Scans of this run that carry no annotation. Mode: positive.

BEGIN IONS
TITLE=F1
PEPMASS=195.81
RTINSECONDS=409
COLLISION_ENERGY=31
163.94 100
178.02 7
177.04 6
151.15 4
149.03 4
154.14 3
179.05 3
END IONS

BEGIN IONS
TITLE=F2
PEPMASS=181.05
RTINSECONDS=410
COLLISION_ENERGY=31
134.14 100
133.20 66
149.01 51
135.21 27
163.09 23
162.06 15
152.11 13
153.15 4
164.10 4
132.33 4
161.02 3
END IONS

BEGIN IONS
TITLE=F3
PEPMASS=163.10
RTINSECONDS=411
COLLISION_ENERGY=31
107.05 100
132.04 80
133.95 50
89.15 28
145.04 28
117.11 20
117.99 20
131.07 16
145.97 13
119.09 9
129.98 9
144.01 9
101.15 7
135.05 7
105.11 5
149.97 4
116.10 4
147.08 3
127.02 3
103.18 3
136.07 2
121.15 2
END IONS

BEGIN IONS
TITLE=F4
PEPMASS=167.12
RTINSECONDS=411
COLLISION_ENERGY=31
149.07 100
121.20 100
120.11 84
135.08 42
139.13 37
138.13 27
148.16 20
150.11 20
123.08 19
107.13 17
125.18 13
105.16 11
124.14 9
131.20 7
119.50 6
122.15 6
140.05 6
134.32 6
137.14 5
132.18 5
136.16 5
111.20 4
130.17 4
97.18 4
109.23 4
95.21 3
117.10 3
126.20 3
END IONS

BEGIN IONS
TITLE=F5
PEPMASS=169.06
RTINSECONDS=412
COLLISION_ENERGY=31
151.10 100
141.13 48
150.19 14
123.16 13
140.24 7
109.20 7
107.15 6
136.97 5
152.20 5
122.11 3
126.12 2
END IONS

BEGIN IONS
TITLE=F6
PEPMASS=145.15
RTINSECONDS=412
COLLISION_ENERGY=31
127.06 100
85.15 44
99.06 27
86.20 3
103.15 3
END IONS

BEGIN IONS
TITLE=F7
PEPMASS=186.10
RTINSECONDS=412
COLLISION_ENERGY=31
169.97 100
167.08 69
110.07 52
169.07 52
168.22 45
157.07 19
142.98 18
123.13 13
139.16 13
120.12 10
95.03 10
140.12 9
104.02 9
151.16 7
111.07 7
158.18 7
126.04 6
77.16 6
149.14 6
141.03 5
153.04 5
142.33 4
138.09 4
154.03 4
125.06 3
114.17 3
144.12 3
150.25 2
END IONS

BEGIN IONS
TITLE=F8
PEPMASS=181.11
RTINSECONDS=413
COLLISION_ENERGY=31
134.13 100
133.07 59
135.11 27
149.02 23
163.08 22
152.06 11
162.06 11
153.12 4
164.04 4
161.14 4
136.14 2
END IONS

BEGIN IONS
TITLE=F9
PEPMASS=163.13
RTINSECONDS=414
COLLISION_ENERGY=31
107.08 100
131.96 68
133.94 45
145.05 36
89.15 29
117.07 24
118.01 16
146.05 14
119.05 12
135.10 10
131.11 9
144.07 9
101.13 6
105.13 5
116.25 5
130.08 5
127.02 4
147.03 4
121.15 4
149.91 4
103.11 3
135.98 3
END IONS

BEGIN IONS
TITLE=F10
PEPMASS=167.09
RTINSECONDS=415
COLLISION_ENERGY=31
149.05 100
120.15 98
121.12 85
139.08 40
138.10 28
123.13 20
148.10 18
125.16 18
135.00 17
150.09 17
107.20 12
105.07 11
124.18 10
140.18 10
131.14 8
136.15 7
122.08 6
109.10 5
134.11 5
130.16 5
95.18 4
111.19 4
108.12 4
126.08 4
137.28 3
132.03 3
152.91 3
99.22 2
END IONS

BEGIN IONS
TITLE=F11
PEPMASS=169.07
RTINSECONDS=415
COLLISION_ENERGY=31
151.08 100
141.13 43
123.20 14
150.22 13
140.25 7
109.20 7
107.09 6
152.09 5
122.30 3
137.09 3
126.14 2
END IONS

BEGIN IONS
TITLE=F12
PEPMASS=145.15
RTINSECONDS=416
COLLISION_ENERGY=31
127.03 100
85.14 42
99.16 25
86.16 3
103.20 2
END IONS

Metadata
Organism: Rattus norvegicus
MS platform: Thermo Q Exactive Orbitrap
Sample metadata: method: positive mode, reversed phase C18-PFP; material: brain tissue; chromatography: Reversed phase; ACE Excel 2 C18-PFP (100 x 2.1mm, 2um)
Study: Cocaine administration and withdrawal
Accession: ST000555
